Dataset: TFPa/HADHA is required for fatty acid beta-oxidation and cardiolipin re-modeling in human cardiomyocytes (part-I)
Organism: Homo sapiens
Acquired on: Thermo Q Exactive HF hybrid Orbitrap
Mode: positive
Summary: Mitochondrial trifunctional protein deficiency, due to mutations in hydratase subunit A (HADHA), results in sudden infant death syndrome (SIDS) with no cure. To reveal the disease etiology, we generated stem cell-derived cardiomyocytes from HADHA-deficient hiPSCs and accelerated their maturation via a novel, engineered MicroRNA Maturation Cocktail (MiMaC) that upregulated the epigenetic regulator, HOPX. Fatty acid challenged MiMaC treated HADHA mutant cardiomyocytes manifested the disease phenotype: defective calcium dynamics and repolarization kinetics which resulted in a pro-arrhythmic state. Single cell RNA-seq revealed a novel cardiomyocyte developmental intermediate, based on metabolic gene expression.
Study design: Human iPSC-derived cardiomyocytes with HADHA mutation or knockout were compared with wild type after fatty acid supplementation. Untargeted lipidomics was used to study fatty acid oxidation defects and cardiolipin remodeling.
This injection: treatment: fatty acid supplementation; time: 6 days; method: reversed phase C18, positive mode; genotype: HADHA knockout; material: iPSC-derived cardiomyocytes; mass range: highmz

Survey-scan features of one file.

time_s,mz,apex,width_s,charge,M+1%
648,1272.034,5.7e4,5,-,-
648,1936.492,4.0e4,5,1,98
649,1723.517,2.7e5,4,-,-
649,1822.586,1.6e5,8,1,30
649,1800.570,1.3e5,4,-,-
649,1273.037,4.9e4,5,1,55
649,1894.605,4.0e4,7,1,168
650,1298.049,8.4e4,4,1,77
650,1728.529,7.2e4,8,1,109
650,1826.571,4.4e4,3,1,135
650,1702.513,3.8e4,7,1,108
651,1672.498,1.4e5,5,1,109
651,1646.483,6.2e4,5,1,113
652,1698.514,2.3e5,6,1,118
652,1839.634,1.5e5,5,1,138
652,1842.640,6.0e4,1,-,-
652,1324.066,5.6e4,6,1,85
652,1816.637,5.4e4,3,-,-
652,1701.525,7.0e4,5,-,-
653,1841.640,1.3e5,5,-,-
653,1700.521,1.6e5,6,-,-
653,1724.530,3.9e5,5,1,118
653,1785.588,3.0e5,4,1,119
653,1759.573,1.8e5,3,1,121
653,1811.606,1.6e5,4,-,-
653,1865.650,8.9e4,4,1,139
653,1665.531,8.5e4,4,-,-
653,1720.578,7.4e4,5,-,-
653,1667.540,7.4e4,4,-,-
653,1733.552,6.1e4,6,1,117
653,1745.593,5.9e4,4,-,-
653,1842.652,5.5e4,2,-,-
653,1604.471,4.6e4,4,1,114
653,1892.669,4.5e4,5,1,73
653,1707.533,4.5e4,6,-,-
654,1781.548,1.3e5,5,1,60
654,1754.541,1.2e5,5,1,79
654,1899.630,7.8e4,5,-,-
654,1660.483,4.1e4,1,-,-
655,1692.550,2.4e5,3,1,69
655,1812.609,2.1e5,4,-,-
655,1896.620,1.9e5,5,-,-
655,1898.626,1.8e5,5,-,-
655,1780.553,1.5e5,5,-,-
655,1806.569,1.1e5,5,1,114
655,1666.534,1.0e5,4,-,-
655,1746.596,7.0e4,4,1,95
655,1661.494,6.2e4,4,-,-
655,1772.614,6.0e4,4,-,-
655,1722.552,4.7e4,4,1,64
655,1668.546,4.0e4,5,-,-
655,1630.489,1.3e5,4,1,118
655,1717.562,1.2e5,3,1,108
655,1738.547,4.7e4,3,1,110
656,1897.623,2.5e5,5,-,-
656,1656.505,2.3e5,3,1,122
656,1802.578,2.3e5,4,1,119
656,1682.520,2.0e5,3,1,120
656,1691.547,2.0e5,3,-,-
656,1708.537,1.0e5,4,1,93
656,1686.506,9.4e4,3,1,104
656,1712.525,8.7e4,3,1,107
656,1660.498,6.7e4,3,-,-
656,1721.564,6.0e4,4,-,-
656,1832.589,5.8e4,5,1,127
656,1771.610,4.9e4,4,-,-
656,1922.638,4.8e4,6,1,132
656,1773.616,4.4e4,4,-,-
656,1830.601,4.2e4,5,-,-
656,1651.554,4.1e4,3,1,119
656,1633.498,3.7e4,3,-,-
657,1828.592,7.0e4,8,1,104
659,1826.580,3.8e4,6,-,-
659,1300.192,5.0e4,3,1,97
662,1573.432,8.4e4,5,1,116
662,1572.432,5.3e4,5,-,-
664,1768.554,1.3e5,1,1,157
664,1820.583,2.1e5,3,1,146
664,1873.622,9.5e4,4,-,-
664,1794.568,2.6e5,2,1,141
664,1248.034,9.4e4,2,1,82
664,1804.596,9.2e4,2,1,124
664,1899.638,4.3e4,7,-,-
665,1778.577,2.3e5,7,1,113
665,1847.606,1.8e5,3,-,-
665,1274.049,1.3e5,3,1,79
665,1790.620,1.2e5,3,-,-
665,1815.631,6.9e4,2,1,115
665,1808.594,6.5e4,3,1,92
665,1751.550,6.3e4,3,-,-
665,1782.576,5.8e4,3,1,94
665,1764.605,5.6e4,2,-,-
665,1807.610,3.6e4,3,-,-
665,1735.513,9.3e4,5,-,-
666,1776.498,5.1e4,2,-,-
666,1803.508,2.1e5,4,-,-
666,1805.505,8.6e4,3,-,-
666,1863.467,6.6e4,5,1,59
666,1776.470,6.3e4,2,1,151
666,1744.829,5.9e4,4,1,127
